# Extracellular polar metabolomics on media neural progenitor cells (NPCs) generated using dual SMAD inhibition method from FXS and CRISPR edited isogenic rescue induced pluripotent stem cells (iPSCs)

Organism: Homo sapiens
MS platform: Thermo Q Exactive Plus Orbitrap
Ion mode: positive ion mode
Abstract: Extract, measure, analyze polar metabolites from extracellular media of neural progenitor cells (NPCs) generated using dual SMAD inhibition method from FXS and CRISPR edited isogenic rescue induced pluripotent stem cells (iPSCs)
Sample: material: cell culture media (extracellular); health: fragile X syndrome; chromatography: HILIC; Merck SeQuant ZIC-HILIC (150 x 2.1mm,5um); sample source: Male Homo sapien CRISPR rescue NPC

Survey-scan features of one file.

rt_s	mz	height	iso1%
296	194.102	1.9e6	-
296	294.154	1.5e6	12
296	276.144	7.1e5	23
298	88.076	7.6e6	-
299	127.123	2.0e6	-
299	87.092	8.3e5	-
300	113.107	3.8e6	-
300	139.098	9.3e5	9
300	253.121	5.4e5	12
305	137.046	1.3e6	6
308	72.081	1.5e6	-
308	144.982	1.1e6	5
308	112.051	1.1e6	-
309	123.040	7.4e5	-
309	115.123	6.6e5	-
309	166.097	6.2e5	11
310	118.086	2.2e7	5
310	136.062	9.2e6	-
310	105.102	5.0e6	5
310	86.097	4.6e6	-
310	124.087	4.1e6	-
310	104.118	1.4e6	-
310	224.128	1.3e6	15
310	95.061	1.1e6	-
310	115.087	1.1e6	-
310	111.092	1.1e6	-
312	104.107	2.4e6	-
312	100.112	5.1e5	-
313	74.097	6.2e6	5
313	138.102	1.6e6	-
313	104.071	1.6e6	-
313	140.118	1.3e6	-
313	127.087	1.1e6	-
313	194.117	1.1e6	-
313	156.042	1.1e6	-
313	141.102	1.0e6	-
313	129.102	8.9e5	-
313	126.103	8.1e5	-
313	112.087	7.3e5	-
313	139.123	6.9e5	14
313	247.166	5.2e5	-
315	171.113	3.4e6	11
318	86.097	3.1e7	6
319	132.102	7.7e7	0
319	133.105	5.5e6	6
320	86.097	3.4e7	6
320	212.095	1.6e7	8
320	327.205	7.1e5	-
322	343.200	4.0e6	12
322	360.179	2.3e6	-
322	138.102	1.6e6	-
322	342.216	9.7e5	-
325	277.061	1.7e7	9
325	113.107	3.7e6	-
325	297.158	7.4e5	-
326	515.160	3.8e6	-
326	285.167	6.3e5	-
326	237.091	6.0e5	-
326	500.189	5.7e5	-
326	240.122	5.4e5	-
328	131.118	2.0e6	-
328	239.068	1.8e6	-
329	204.123	9.7e5	-
330	239.133	2.5e6	-
330	239.075	1.6e6	-
330	239.064	1.6e6	-
330	976.383	5.0e5	-
332	106.086	6.4e5	-
333	79.477	1.3e6	-
333	262.091	6.2e5	-
335	239.116	9.9e6	9
335	239.125	3.6e6	-
335	239.143	3.1e6	-
335	953.901	1.8e6	75
335	238.985	1.6e6	-
335	239.136	1.4e6	-
335	242.113	1.2e6	-
335	477.260	9.6e5	-
336	715.302	3.7e7	29
336	370.200	4.6e6	-
336	239.082	2.5e6	-
336	239.224	2.0e6	-
336	119.300	1.3e6	-
336	221.095	1.2e6	-
336	477.539	5.2e5	-
337	477.204	6.3e8	19
337	953.400	1.1e7	56
337	99.091	1.8e6	-
337	481.195	1.2e6	-
337	312.194	8.6e5	-
337	105.933	4.7e5	-
339	237.091	6.2e5	-
340	239.106	2.0e9	8
340	477.232	2.2e6	-
340	371.203	6.0e5	-
342	86.097	1.5e7	-
342	240.104	1.1e7	-
342	152.037	1.5e6	-
342	477.148	8.6e5	-
343	242.098	8.2e5	-
